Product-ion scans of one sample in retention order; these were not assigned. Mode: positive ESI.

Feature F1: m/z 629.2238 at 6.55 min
145.0280: 0.091,
177.0543: 1.000,
247.0593: 0.060,
273.0743: 0.043,
291.1221: 0.026,
301.0699: 0.037,
303.1219: 0.207,
333.1331: 0.064,
337.1515: 0.026,
337.1902: 0.021,
337.2425: 0.024,
343.0807: 0.095,
399.1430: 0.062,
435.1080: 0.029,
435.1626: 0.021,
491.1691: 0.107,
509.1789: 0.079

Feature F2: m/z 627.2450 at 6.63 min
147.0438: 1.000,
247.0960: 0.072,
259.0956: 0.200,
271.0968: 0.067,
289.1058: 0.163,
313.1057: 0.142,
325.1057: 0.083,
329.1013: 0.075,
337.1835: 0.043,
353.1027: 0.121,
371.1129: 0.059,
389.1217: 0.184,
407.1335: 0.049,
417.1319: 0.141,
435.1432: 0.241,
463.1889: 0.046,
535.1586: 0.138,
627.2448: 0.057

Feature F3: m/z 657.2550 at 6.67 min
135.9936: 0.048,
177.0543: 1.000,
247.0977: 0.089,
259.0963: 0.192,
289.1060: 0.105,
313.1071: 0.132,
325.1055: 0.081,
329.1020: 0.068,
337.1919: 0.120,
337.2313: 0.080,
353.1032: 0.099,
371.1141: 0.080,
383.0043: 0.048,
389.1234: 0.093,
447.1441: 0.102,
465.1534: 0.189,
550.5035: 0.053,
565.1718: 0.124

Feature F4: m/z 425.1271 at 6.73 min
243.1017: 0.144,
259.1310: 0.033,
263.0540: 0.031,
285.1107: 0.023,
301.1419: 0.088,
327.1584: 1.000,
337.1881: 0.020,
337.2250: 0.064,
345.1691: 0.198,
425.1251: 0.165

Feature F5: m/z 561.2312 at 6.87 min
65.8891: 0.016,
68.0349: 0.016,
271.0565: 0.203,
272.8134: 0.020,
272.8448: 0.026,
313.1621: 0.043,
337.2061: 0.054,
337.2484: 0.045,
427.4154: 0.040,
433.1097: 0.396,
439.1385: 0.022,
508.3636: 0.022,
561.2293: 1.000

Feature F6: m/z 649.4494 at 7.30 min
59.0496: 0.073,
177.0879: 1.000,
183.9028: 0.079,
191.0163: 0.070,
193.1201: 0.290,
207.0988: 0.518,
223.1295: 0.958,
253.1400: 0.553,
305.0981: 0.075,
337.2177: 0.143,
337.2549: 0.143,
370.2161: 0.072,
425.2051: 0.069,
578.7638: 0.075,
623.8450: 0.074,
634.2421: 0.082

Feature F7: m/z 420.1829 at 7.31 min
319.3839: 0.044,
361.1452: 1.000,
379.1560: 0.444,
397.1656: 0.197

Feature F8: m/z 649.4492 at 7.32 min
59.0498: 0.060,
154.8274: 0.058,
177.0882: 0.932,
193.1194: 0.369,
207.0980: 0.542,
223.1300: 1.000,
253.1405: 0.519,
269.1725: 0.086,
299.1827: 0.071,
347.1851: 0.060

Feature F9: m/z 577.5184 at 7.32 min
57.0705: 0.326,
67.0549: 0.092,
69.0704: 0.188,
71.0861: 0.234,
81.0701: 0.345,
83.0861: 0.261,
85.1016: 0.123,
95.0857: 0.353,
97.1016: 0.180,
109.1015: 0.185,
111.1168: 0.125,
121.1015: 0.135,
123.1166: 0.091,
223.0848: 0.078,
337.1960: 0.145,
337.2320: 0.122,
394.1202: 0.077,
577.5156: 1.000

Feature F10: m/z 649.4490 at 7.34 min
71.9290: 0.045,
125.8465: 0.045,
137.9753: 0.051,
177.0879: 1.000,
193.1191: 0.309,
207.0982: 0.470,
223.1299: 0.869,
238.9368: 0.054,
251.1245: 0.056,
253.1400: 0.484,
269.1712: 0.058,
299.1826: 0.060,
337.1949: 0.103,
337.2311: 0.111,
341.8780: 0.052,
427.4907: 0.056,
622.3252: 0.054

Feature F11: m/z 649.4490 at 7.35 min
148.0908: 0.062,
177.0881: 1.000,
193.1196: 0.447,
207.0985: 0.489,
223.1299: 0.874,
253.1398: 0.521,
283.1511: 0.078,
423.9586: 0.057,
424.4559: 0.060,
532.7805: 0.060,
581.5326: 0.061,
610.8676: 0.056

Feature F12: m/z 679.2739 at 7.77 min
271.0570: 0.313,
357.1330: 0.047,
431.2062: 0.212,
605.2011: 1.000,
679.2737: 0.354

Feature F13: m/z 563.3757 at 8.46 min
59.0497: 0.036,
131.1067: 0.040,
177.0880: 1.000,
193.1197: 0.092,
205.1166: 0.025,
207.0985: 0.922,
223.1297: 0.465,
251.1258: 0.026,
253.1137: 0.043,
253.1402: 0.673,
269.1763: 0.021,
283.1503: 0.183,
299.1808: 0.051,
317.1955: 0.026,
329.1927: 0.171,
369.2224: 0.063,
481.3349: 0.034

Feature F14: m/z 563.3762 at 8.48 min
75.0163: 0.044,
94.9787: 0.059,
140.8465: 0.065,
177.0879: 0.941,
193.1192: 0.134,
207.0984: 1.000,
213.1295: 0.069,
223.1298: 0.543,
226.8763: 0.073,
253.1398: 0.654,
283.1516: 0.201,
329.1919: 0.191,
361.4140: 0.067,
365.0278: 0.077,
378.0248: 0.070

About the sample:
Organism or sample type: Aloe camperi
Mass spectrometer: Orbitrap Fusion
Study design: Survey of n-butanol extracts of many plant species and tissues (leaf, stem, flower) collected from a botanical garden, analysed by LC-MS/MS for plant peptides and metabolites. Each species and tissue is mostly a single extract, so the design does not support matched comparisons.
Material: stem
Setting: botanical garden, adult live plants
Data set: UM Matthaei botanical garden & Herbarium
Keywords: Plant peptides
Repository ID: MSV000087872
